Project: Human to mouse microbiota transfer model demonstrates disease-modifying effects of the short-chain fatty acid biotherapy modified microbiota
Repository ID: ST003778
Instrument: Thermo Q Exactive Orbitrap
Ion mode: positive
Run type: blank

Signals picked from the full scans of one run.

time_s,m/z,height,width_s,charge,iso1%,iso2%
1549,90.526,1.3e5,8,-,-,-
1550,303.929,2.0e5,128,-,-,-
1550,212.019,1.0e5,4,-,-,-
1552,212.057,3.1e5,5,-,-,-
1553,204.901,1.2e5,99,-,-,-
1554,103.087,1.8e5,5,-,-,-
1554,101.984,1.6e5,392,-,-,-
1558,362.824,1.2e5,110,-,-,-
1559,259.940,1.9e5,173,-,-,-
1561,166.046,2.2e5,145,-,-,-
1562,88.076,1.8e5,24,-,-,-
1563,154.948,2.1e5,388,-,-,-
1572,212.133,4.0e5,6,-,-,-
1573,114.956,1.4e5,119,-,-,-
1576,88.076,2.0e5,52,-,-,-
1577,264.910,8.3e4,36,-,-,-
1578,215.950,1.3e5,199,-,-,-
1578,212.140,1.1e5,20,-,-,-
1579,240.895,9.7e4,22,-,-,-
1580,170.926,1.8e5,215,-,-,-
1582,280.887,1.4e5,95,-,-,-
1582,212.014,1.3e5,14,-,-,-
1584,212.112,3.2e5,6,-,-,-
1584,277.950,1.1e5,165,-,-,-
1584,307.213,1.1e5,22,-,-,-
1585,212.135,3.7e5,18,-,-,-
1587,212.172,1.1e5,15,-,-,-
1589,212.051,1.1e5,6,-,-,-
1592,212.056,3.2e5,5,-,-,-
1594,132.966,1.6e5,128,-,-,-
1595,212.123,4.2e5,17,-,-,-
1595,125.987,1.2e5,143,-,-,-
1596,98.995,1.5e5,108,-,-,-
1597,173.993,8.9e4,65,-,-,-
1600,321.940,1.5e5,182,-,-,-
1601,324.877,8.6e4,75,-,-,-
1601,172.959,8.6e4,100,-,-,-
1606,118.035,9.7e4,99,-,-,-
1607,212.057,2.5e5,11,-,-,-
1612,168.070,1.9e5,143,-,-,-
